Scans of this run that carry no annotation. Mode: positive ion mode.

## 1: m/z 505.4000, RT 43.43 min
170.1871: 9, 220.9394: 19,
221.9537: 13, 223.2353: 10,
281.1163: 63, 282.0938: 37,
283.0439: 100, 287.0559: 8,
290.1532: 9, 343.0035: 12,
346.9687: 8, 407.3392: 9,
415.3474: 9, 416.1521: 7,
417.1469: 18, 417.9352: 13,
420.3235: 12, 458.8219: 9,
459.8324: 51, 460.4800: 28,
487.3489: 37, 488.7809: 14

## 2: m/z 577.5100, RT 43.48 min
123.1027: 22, 135.1197: 15,
136.9792: 16, 163.1359: 16,
165.1508: 16, 239.2166: 66,
240.2115: 64, 241.1978: 21,
246.2241: 18, 247.1733: 18,
263.2214: 58, 264.2299: 92,
265.2289: 57, 319.3547: 40,
320.3192: 100, 321.2987: 89,
485.5182: 15, 503.5740: 48,
517.4517: 17, 521.5093: 20,
559.5172: 67, 560.4952: 36

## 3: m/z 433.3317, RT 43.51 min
85.1006: 24, 99.1041: 15,
127.0473: 47, 141.0244: 58,
148.9371: 23, 167.0621: 3,
208.9699: 4, 210.9237: 4,
275.0700: 100, 289.0343: 88,
289.7007: 5, 293.1313: 27,
307.1799: 24, 318.8819: 5,
320.9128: 41, 322.8659: 32,
344.0315: 3, 344.9728: 7,
373.3093: 3, 377.0752: 4,
415.4722: 12, 416.2722: 6

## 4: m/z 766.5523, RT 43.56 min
95.0853: 4, 100.1118: 6,
115.1070: 3, 131.0858: 4,
151.1493: 3, 171.1171: 3,
184.0734: 100, 201.1643: 3,
203.1397: 3, 216.0959: 3,
237.9127: 3, 341.2489: 4,
341.3053: 22, 347.8944: 3,
361.2738: 6, 388.2632: 5,
433.3953: 3, 496.1195: 3,
549.4889: 25, 625.5186: 35,
627.5010: 3, 730.3292: 3

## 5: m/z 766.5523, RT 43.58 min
184.0077: 8, 267.2616: 5,
269.2381: 2, 341.2769: 11,
388.2183: 3, 406.3374: 6,
437.2001: 27, 549.4987: 35,
580.6359: 5, 581.6284: 8,
625.5481: 100, 634.4076: 2,
652.0721: 2, 703.6757: 3,
705.5823: 4, 707.3979: 2,
748.5171: 17, 749.5004: 12

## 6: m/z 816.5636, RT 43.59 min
184.1572: 9, 198.9816: 9,
327.2622: 3, 449.2607: 2,
513.3536: 7, 516.4971: 3,
545.4709: 2, 599.6354: 48,
600.5985: 4, 618.4274: 3,
626.6729: 3, 628.6074: 3,
629.5956: 5, 631.4951: 100,
652.7667: 3, 718.8540: 2,
742.6542: 2, 744.5782: 2,
753.6184: 3, 764.4380: 2,
798.8359: 7, 799.7749: 6

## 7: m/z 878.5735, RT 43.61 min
286.9852: 10, 579.6483: 7,
594.3795: 8, 605.6453: 12,
671.3685: 9, 693.5588: 79,
737.7245: 8, 780.6123: 12,
791.4941: 100, 792.5264: 21,
793.6162: 48, 802.7158: 10,
804.7493: 7, 815.6667: 9,
818.3477: 23, 819.2740: 9,
820.6899: 16, 822.8568: 8,
835.8304: 9, 844.6899: 8,
860.6281: 44, 861.7147: 13

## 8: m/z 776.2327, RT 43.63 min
222.9839: 4, 267.0051: 2,
281.0208: 19, 297.0377: 10,
341.0370: 5, 355.0627: 17,
371.0842: 28, 389.1083: 8,
429.0571: 32, 445.0836: 24,
503.0868: 50, 519.1571: 15,
725.0369: 4, 739.3704: 4,
741.1147: 100

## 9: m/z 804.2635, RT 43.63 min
184.0536: 5, 207.0288: 4,
223.0789: 6, 266.9297: 9,
281.0337: 47, 297.0097: 18,
299.1423: 3, 341.0140: 12,
355.0654: 37, 371.0555: 56,
389.1267: 8, 429.0879: 65,
445.1136: 48, 503.1544: 100,
519.1105: 20, 593.2039: 3,
619.5746: 6, 725.1464: 5,
740.5203: 10, 741.2574: 52,
785.6891: 4, 786.7612: 3

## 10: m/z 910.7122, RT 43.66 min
283.9980: 21, 286.0096: 17,
649.5724: 15, 650.6129: 69,
651.6379: 20, 654.3699: 15,
725.7067: 46, 770.6786: 18,
791.6250: 100, 792.5978: 28,
793.5594: 16, 816.5371: 19,
823.6349: 28, 826.1874: 34,
831.6208: 40, 847.8158: 18,
848.6952: 19, 850.5157: 31,
874.6759: 22, 875.8540: 17,
892.6801: 46, 893.6060: 36

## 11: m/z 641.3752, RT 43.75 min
194.9668: 100, 196.0097: 17,
223.1865: 13, 299.1714: 10,
347.2691: 8, 355.0753: 12,
371.0947: 10, 457.3542: 9,
469.5224: 9, 470.3967: 10,
472.0201: 10, 539.4571: 17,
561.4909: 15, 579.4031: 30,
582.4502: 12, 593.1244: 32,
597.3904: 43, 606.5303: 17,
607.6064: 16, 613.4474: 10,
624.2710: 60, 625.5457: 46

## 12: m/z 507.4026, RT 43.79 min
155.0958: 3, 447.5306: 2,
461.4002: 14, 462.3881: 100,
489.4186: 11

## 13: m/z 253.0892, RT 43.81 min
95.1118: 3, 97.1328: 4,
121.1111: 3, 123.1345: 3,
141.1329: 8, 147.0733: 4,
151.1253: 4, 155.1321: 3,
169.0439: 10, 177.1559: 5,
179.1289: 4, 183.1227: 3,
189.0858: 5, 193.0628: 20,
194.9763: 63, 197.0878: 6,
207.2053: 15, 210.9311: 94,
217.1063: 29, 221.2404: 3,
235.1606: 100, 236.1369: 3

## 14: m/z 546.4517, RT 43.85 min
289.1998: 3, 361.2944: 6,
447.3355: 100, 465.2285: 3,
501.4477: 3, 528.3937: 14,
529.3959: 12

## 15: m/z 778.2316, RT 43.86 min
183.9902: 24, 280.9924: 10,
282.0597: 5, 283.0708: 9,
355.1486: 7, 357.1315: 7,
371.1581: 9, 372.1434: 10,
373.1106: 11, 429.1749: 7,
431.1266: 14, 445.1785: 9,
446.1081: 7, 447.1213: 12,
503.2018: 10, 504.1218: 16,
505.1628: 26, 519.2338: 4,
521.1984: 7, 637.6270: 4,
743.1144: 100, 760.7124: 7

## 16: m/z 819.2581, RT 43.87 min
194.8939: 7, 198.9085: 3,
575.5053: 80, 576.2617: 4,
601.5361: 46, 602.5544: 47,
625.5793: 8, 633.6793: 7,
634.6060: 12, 646.7663: 4,
647.5382: 100, 648.5405: 3,
654.1272: 2, 665.5100: 3,
774.5916: 4, 800.6978: 4,
801.7131: 3

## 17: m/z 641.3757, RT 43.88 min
194.9873: 100, 283.2314: 4,
341.3804: 5, 351.3697: 2,
411.7627: 3, 456.4950: 8,
469.3352: 5, 517.5383: 13,
543.4197: 3, 565.3385: 3,
575.5630: 5, 577.5710: 2,
578.7136: 12, 581.3452: 4,
585.2625: 2, 595.6375: 5,
596.5158: 7, 605.5807: 4,
609.4596: 5, 611.2861: 4,
623.4222: 16, 624.4628: 12

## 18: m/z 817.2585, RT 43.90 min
95.0860: 6, 184.0733: 66,
185.0774: 7, 198.9744: 100,
216.9843: 9, 275.2002: 4,
299.1381: 4, 325.1943: 5,
337.2755: 8, 439.2232: 9,
448.3381: 6, 449.3254: 4,
461.3559: 4, 524.2792: 5,
562.2486: 8, 563.8754: 5,
586.6991: 5, 601.5186: 56,
761.4905: 5

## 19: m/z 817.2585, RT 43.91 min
184.0256: 2, 198.8437: 4,
600.6506: 5, 601.5120: 100,
631.5787: 2, 633.4436: 33,
645.5817: 5, 646.4941: 3,
773.5536: 3, 799.5388: 3,
800.6130: 4

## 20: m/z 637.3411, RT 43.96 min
215.0661: 4, 229.0333: 6,
281.0918: 2, 285.1367: 7,
297.0673: 16, 311.1057: 4,
319.0454: 2, 337.1651: 4,
353.1434: 25, 367.1671: 11,
375.0774: 40, 376.0285: 2,
385.2433: 4, 417.2483: 4,
431.1526: 100, 432.1470: 8,
581.2346: 33, 619.4803: 2

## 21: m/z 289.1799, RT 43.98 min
107.0759: 20, 135.1142: 8,
148.9608: 6, 156.9899: 6,
165.1467: 5, 191.1334: 5,
205.0016: 10, 211.0171: 7,
215.1065: 8, 218.0381: 8,
228.2655: 11, 228.9869: 24,
233.9321: 6, 243.1990: 5,
244.2278: 6, 245.0024: 13,
247.0746: 13, 253.0453: 6,
257.2176: 5, 261.1460: 6,
271.1121: 100, 272.1206: 18

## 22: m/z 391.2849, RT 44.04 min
113.0728: 34, 148.9676: 100,
167.0159: 21, 261.0378: 25,
279.1210: 95, 280.0261: 3,
373.2713: 5, 374.2356: 2

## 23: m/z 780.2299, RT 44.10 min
100.1123: 7, 124.9999: 5,
146.9820: 3, 184.0734: 100,
185.0772: 14, 186.0774: 3,
198.9745: 25, 393.3005: 4,
563.5090: 2

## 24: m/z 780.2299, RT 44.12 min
183.9528: 28, 185.1030: 4,
198.9095: 5, 282.9836: 4,
362.3291: 5, 392.2317: 5,
419.3535: 9, 420.3267: 7,
505.2001: 5, 507.1380: 7,
563.5525: 100, 593.3679: 6,
595.5353: 5, 639.5267: 42,
681.5862: 6, 717.7766: 4,
721.5415: 31, 735.5887: 14,
737.5681: 5, 745.1178: 41,
761.6083: 13, 762.5884: 19

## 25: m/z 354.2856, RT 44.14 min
103.0729: 100, 175.0799: 68,
267.0102: 5, 309.1965: 3,
336.3245: 8, 337.1997: 33

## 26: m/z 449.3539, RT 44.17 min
85.0877: 21, 86.0721: 8,
99.1043: 16, 141.0854: 61,
142.0910: 49, 143.1266: 13,
148.9970: 5, 150.0553: 3,
151.0206: 2, 289.1560: 46,
290.1331: 87, 291.1176: 100,
307.2416: 4, 308.1848: 20,
309.1656: 20, 393.1586: 3,
404.2198: 3, 431.4352: 8,
433.1685: 2

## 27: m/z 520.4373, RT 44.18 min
155.0981: 9, 169.1529: 8,
380.2702: 6, 390.3006: 7,
415.2524: 11, 416.1755: 6,
419.3179: 8, 432.3656: 8,
439.2986: 12, 446.3256: 7,
447.3716: 20, 457.3002: 32,
461.3788: 25, 462.5544: 14,
474.6585: 17, 475.3355: 100,
476.2161: 9, 485.3031: 6,
502.3828: 71, 503.3854: 66,
504.2789: 17, 511.9969: 8

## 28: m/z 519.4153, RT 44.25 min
195.0805: 7, 281.0724: 14,
307.2346: 6, 377.3333: 7,
417.2627: 6, 429.1805: 6,
431.3762: 10, 438.4056: 8,
442.4204: 6, 445.2718: 8,
456.4395: 15, 459.4449: 9,
460.5569: 13, 461.4212: 7,
473.3842: 8, 474.3810: 29,
475.2135: 9, 500.5724: 24,
501.4424: 100, 502.5336: 30,
503.2395: 21, 510.1408: 8

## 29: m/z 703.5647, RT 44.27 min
183.9963: 100, 184.9917: 24,
186.0568: 9, 644.5245: 2,
685.5975: 17

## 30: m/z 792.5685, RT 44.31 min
437.1934: 24, 463.2302: 3,
575.5536: 100, 605.5215: 6,
606.5602: 10, 607.6097: 49,
621.5909: 4, 651.5424: 12,
747.6187: 2, 774.4568: 4,
775.5643: 3

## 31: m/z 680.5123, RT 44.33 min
125.0000: 2, 184.0735: 100,
185.0772: 27, 186.0779: 13

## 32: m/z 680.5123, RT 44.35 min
184.0236: 100, 185.0537: 29,
186.0314: 14, 599.6827: 2,
617.6052: 4, 635.6289: 7,
645.4720: 3, 662.5341: 7,
663.5288: 4

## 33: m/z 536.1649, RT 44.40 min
147.0658: 4, 149.0450: 56,
167.0556: 11, 221.0846: 12,
223.0636: 10, 225.0436: 4,
239.0951: 5, 281.0515: 72,
299.0622: 100, 326.9662: 6,
341.0184: 10, 344.9767: 23,
355.0712: 2, 359.0289: 14,
415.0373: 43, 503.1064: 3

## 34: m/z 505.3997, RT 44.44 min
184.1595: 16, 195.0232: 7,
207.0980: 9, 266.9925: 8,
281.2928: 20, 283.0777: 29,
284.3053: 7, 342.3626: 6,
361.3130: 7, 378.9957: 6,
417.1498: 10, 427.2782: 6,
429.6699: 9, 445.5182: 12,
459.3817: 9, 460.3933: 100,
461.4625: 9, 463.8228: 6,
487.4787: 31, 488.2807: 25,
489.1641: 11, 490.2115: 5

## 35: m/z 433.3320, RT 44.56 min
127.1143: 58, 141.0883: 59,
148.9785: 29, 209.0423: 4,
210.9429: 5, 212.9743: 3,
275.1001: 95, 276.1429: 3,
289.1531: 100, 293.2491: 25,
307.1784: 28, 319.0785: 5,
320.9239: 50, 322.0163: 5,
322.9391: 34, 323.9767: 3,
345.0792: 4, 370.4073: 4,
388.3032: 3, 397.1745: 3,
415.3760: 14, 416.3214: 5

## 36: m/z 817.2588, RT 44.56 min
124.9996: 3, 184.0734: 100,
185.0771: 8, 195.0036: 5,
198.9744: 42, 216.9849: 3,
513.2572: 3

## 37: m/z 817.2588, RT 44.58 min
183.9930: 47, 185.0331: 9,
198.9465: 17, 577.4193: 6,
583.6403: 5, 599.6281: 18,
600.5514: 14, 630.5822: 10,
631.6257: 41, 632.6246: 100,
645.5178: 19, 675.7150: 6,
719.7095: 6, 730.4968: 4,
743.6603: 5, 756.3466: 8,
757.6857: 13, 758.6892: 6,
770.6449: 5, 798.6121: 17,
799.5747: 24, 800.5502: 6

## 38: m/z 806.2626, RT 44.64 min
183.9489: 69, 280.8983: 18,
341.0060: 14, 355.1088: 14,
431.0873: 27, 445.1325: 17,
446.1184: 15, 447.1868: 23,
505.1066: 24, 620.6521: 22,
621.6165: 100, 661.5573: 18,
664.5173: 14, 665.6952: 30,
701.5668: 30, 719.5791: 40,
724.5730: 28, 743.2556: 52,
746.5245: 21, 747.4979: 18,
787.6740: 30, 788.6057: 78

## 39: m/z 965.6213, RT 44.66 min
513.3510: 20, 557.5990: 24,
594.0087: 20, 625.6213: 26,
670.4031: 56, 672.5277: 51,
719.6880: 21, 765.5712: 21,
793.6223: 23, 819.5005: 44,
824.0591: 21, 828.5227: 22,
831.7826: 21, 880.5725: 32,
889.4761: 38, 902.8057: 20,
905.6575: 69, 907.6725: 24,
929.6882: 30, 947.6935: 100,
948.7202: 65, 956.4214: 35

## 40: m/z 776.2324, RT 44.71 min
183.9900: 59, 185.0588: 7,
280.9951: 18, 297.1223: 12,
355.0359: 26, 371.1283: 29,
387.3012: 6, 388.8714: 7,
390.3283: 6, 429.0939: 29,
445.1590: 23, 503.0945: 66,
519.1462: 22, 522.4271: 6,
591.6285: 25, 593.5793: 7,
635.6825: 7, 716.6848: 10,
717.5774: 37, 741.1151: 100,
757.7118: 10, 758.5774: 40

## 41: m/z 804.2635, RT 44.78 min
183.9658: 100, 281.0605: 30,
297.1494: 21, 341.0607: 13,
355.1053: 53, 371.0273: 52,
429.1396: 65, 445.0709: 59,
503.1821: 100, 519.1653: 36,
605.5469: 33, 609.5197: 22,
618.7292: 14, 619.5575: 93,
663.5449: 58, 717.5400: 19,
725.3600: 10, 741.2764: 70,
745.5764: 35, 760.7012: 10,
785.6727: 12, 786.5553: 61

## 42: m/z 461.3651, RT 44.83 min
83.1063: 14, 85.1124: 36,
97.1176: 4, 99.0747: 45,
113.1037: 4, 141.0527: 87,
148.9724: 12, 154.1400: 3,
155.0752: 50, 166.9484: 8,
289.0397: 100, 303.0605: 86,
307.1502: 82, 321.1509: 75,
443.3014: 4

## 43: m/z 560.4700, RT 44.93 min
197.0847: 4, 235.1313: 5,
271.3196: 4, 301.2017: 7,
304.1165: 4, 307.3805: 4,
342.3200: 4, 349.4035: 4,
387.4171: 4, 455.2595: 4,
461.4086: 100, 462.1872: 7,
479.2959: 7, 484.4225: 5,
497.4213: 20, 500.3635: 8,
502.3377: 7, 515.4018: 17,
524.5920: 5, 525.3686: 5,
542.4608: 38, 543.4231: 22

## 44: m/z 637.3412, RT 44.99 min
281.0863: 3, 311.1158: 4,
319.0131: 2, 337.1596: 4,
353.1837: 6, 367.1912: 12,
375.1042: 41, 385.2220: 4,
417.1748: 4, 431.1694: 100,
432.0551: 4, 581.2600: 14

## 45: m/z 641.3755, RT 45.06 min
194.9852: 100, 354.3639: 5,
367.0671: 4, 369.3361: 4,
376.0996: 4, 433.2032: 11,
434.2508: 8, 446.9146: 4,
455.4993: 4, 456.3463: 9,
495.5494: 7, 517.4996: 54,
518.4939: 8, 560.4073: 6,
578.4857: 5, 581.2342: 5,
583.4068: 11, 594.9775: 4,
595.8103: 4, 605.6158: 4,
623.4700: 32, 624.4916: 12

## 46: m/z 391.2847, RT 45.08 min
113.0580: 35, 148.9459: 100,
166.9409: 20, 260.9734: 26,
279.0759: 95, 373.3172: 7

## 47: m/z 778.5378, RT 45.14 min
184.0104: 100, 361.2911: 8,
418.3333: 17, 719.6055: 2,
743.4147: 5, 760.6089: 17

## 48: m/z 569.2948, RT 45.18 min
401.1074: 20, 457.1700: 100,
513.2324: 13

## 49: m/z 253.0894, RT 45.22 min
59.0689: 65, 137.1316: 5,
139.1762: 4, 151.0318: 3,
153.1976: 5, 155.2009: 3,
169.0401: 7, 171.1339: 3,
175.0061: 7, 176.9994: 4,
181.1973: 3, 189.1143: 3,
193.1041: 23, 194.9700: 96,
196.0229: 8, 197.0653: 11,
208.0289: 4, 210.9951: 92,
211.9252: 6, 217.2146: 31,
225.1906: 4, 235.1261: 100

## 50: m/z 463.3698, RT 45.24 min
85.1105: 21, 100.1395: 16,
141.0337: 49, 142.0636: 37,
155.1018: 32, 156.1231: 33,
157.1080: 11, 289.1527: 22,
290.1112: 46, 291.1522: 48,
295.1258: 14, 303.1841: 13,
304.1373: 29, 305.1128: 45,
308.1500: 35, 309.1006: 28,
322.2474: 16, 323.1822: 32,
333.1243: 20, 351.0881: 56,
445.3354: 74, 446.1498: 100

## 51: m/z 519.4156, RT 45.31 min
109.0244: 10, 182.2325: 10,
212.1625: 14, 262.3143: 12,
273.3023: 12, 281.0912: 18,
415.1420: 10, 417.3323: 13,
441.8127: 16, 447.0144: 17,
456.1012: 24, 459.3155: 20,
460.4272: 10, 461.5112: 12,
466.4552: 12, 473.4947: 11,
474.5197: 46, 478.5494: 17,
500.8349: 41, 501.4718: 100,
502.3344: 36, 503.1531: 23

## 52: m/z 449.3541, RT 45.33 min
85.0882: 23, 86.0617: 9,
99.0874: 17, 100.1230: 12,
141.0742: 68, 142.0844: 51,
143.1299: 13, 148.9751: 9,
149.9657: 8, 151.0201: 3,
289.1222: 39, 290.1393: 87,
291.1221: 100, 307.3651: 5,
308.1826: 21, 309.1642: 23,
389.3761: 4, 393.0537: 9,
404.2900: 6, 431.3862: 15,
432.2441: 5, 433.1087: 5

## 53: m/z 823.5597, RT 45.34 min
103.0018: 2, 104.1071: 10,
120.9664: 8, 146.9807: 3,
152.1709: 2, 165.9192: 2,
184.0733: 100, 185.0765: 9,
206.0558: 3, 222.0138: 38,
223.0175: 3, 305.9807: 74,
341.3074: 5, 456.0984: 2,
571.7932: 2, 591.1560: 2,
602.5163: 5, 624.5145: 3,
646.4569: 4, 657.8430: 2

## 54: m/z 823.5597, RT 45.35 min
184.0030: 30, 221.9150: 21,
305.9781: 54, 340.2159: 9,
341.3240: 14, 385.2805: 18,
478.3788: 14, 628.7213: 36,
630.0016: 9, 638.5989: 26,
651.6392: 9, 682.4844: 8,
705.6227: 13, 722.6017: 16,
737.6417: 7, 763.4797: 11,
764.5463: 34, 778.4452: 17,
787.5154: 17, 788.6699: 9,
805.4884: 100, 806.5312: 34

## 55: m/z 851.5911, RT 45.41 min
97.0653: 4, 102.0552: 100,
117.8886: 4, 181.8190: 5,
184.0733: 34, 225.9865: 5,
243.9952: 44, 279.2666: 10,
284.0301: 8, 345.9965: 5,
388.9852: 6, 457.3496: 5,
482.9740: 5, 584.5069: 5,
610.8728: 5, 616.7134: 5,
634.6885: 6, 668.5969: 9,
683.6710: 5, 750.4487: 12,
819.4769: 24

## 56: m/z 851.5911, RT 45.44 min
324.2738: 30, 385.2859: 16,
465.2812: 2, 496.3053: 5,
566.2828: 27, 607.5148: 100,
608.5127: 4, 666.5944: 2,
764.5145: 3, 792.7031: 3,
805.9365: 3, 806.5721: 26,
833.6799: 3

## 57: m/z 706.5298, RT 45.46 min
184.0121: 100, 185.0372: 23,
186.0741: 10, 688.5106: 4

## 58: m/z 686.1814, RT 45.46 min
149.0450: 12, 184.0739: 6,
221.0837: 9, 223.0641: 21,
225.0430: 15, 239.0945: 5,
266.9998: 4, 281.0518: 19,
285.0101: 33, 299.0621: 20,
341.0184: 20, 342.0182: 8,
343.0164: 11, 355.0702: 100,
356.0708: 5, 357.0680: 9,
359.0294: 28, 360.0283: 9,
361.0264: 18, 429.0892: 8,
430.0924: 4, 431.0871: 10

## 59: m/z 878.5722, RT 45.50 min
184.0025: 100, 539.4044: 7,
540.3153: 5, 550.4124: 7,
568.4761: 3, 693.5267: 12,
779.7057: 2, 787.5510: 8,
791.5812: 24, 793.5430: 11,
815.7892: 2, 818.5675: 3,
820.6057: 5, 833.7686: 3,
843.5481: 2, 846.6595: 2,
860.7202: 6

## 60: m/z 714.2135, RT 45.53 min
154.8756: 33, 210.9940: 36,
265.1797: 52, 285.2348: 13,
303.2177: 36, 321.3261: 14,
355.0453: 67, 371.1689: 74,
375.2090: 36, 376.3011: 11,
393.2419: 65, 394.3579: 18,
401.2967: 15, 419.2537: 14,
445.1499: 13, 449.3094: 29,
457.3956: 18, 475.4210: 10,
577.6464: 100, 578.5956: 59,
669.4666: 41, 696.5557: 22

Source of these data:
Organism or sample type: Mus musculus
Mass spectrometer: LTQ Orbitrap Velos Pro
Preparation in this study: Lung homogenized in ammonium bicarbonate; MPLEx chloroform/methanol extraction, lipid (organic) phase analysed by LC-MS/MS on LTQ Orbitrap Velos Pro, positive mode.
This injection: material: lung; method: lipidomics LC-MS/MS positive mode, LTQ Orbitrap Velos Pro; time: 2 days
Project: Mouse lung lipidomics response to a wild type infectious clone of H7N9 Influenza virus and mutants
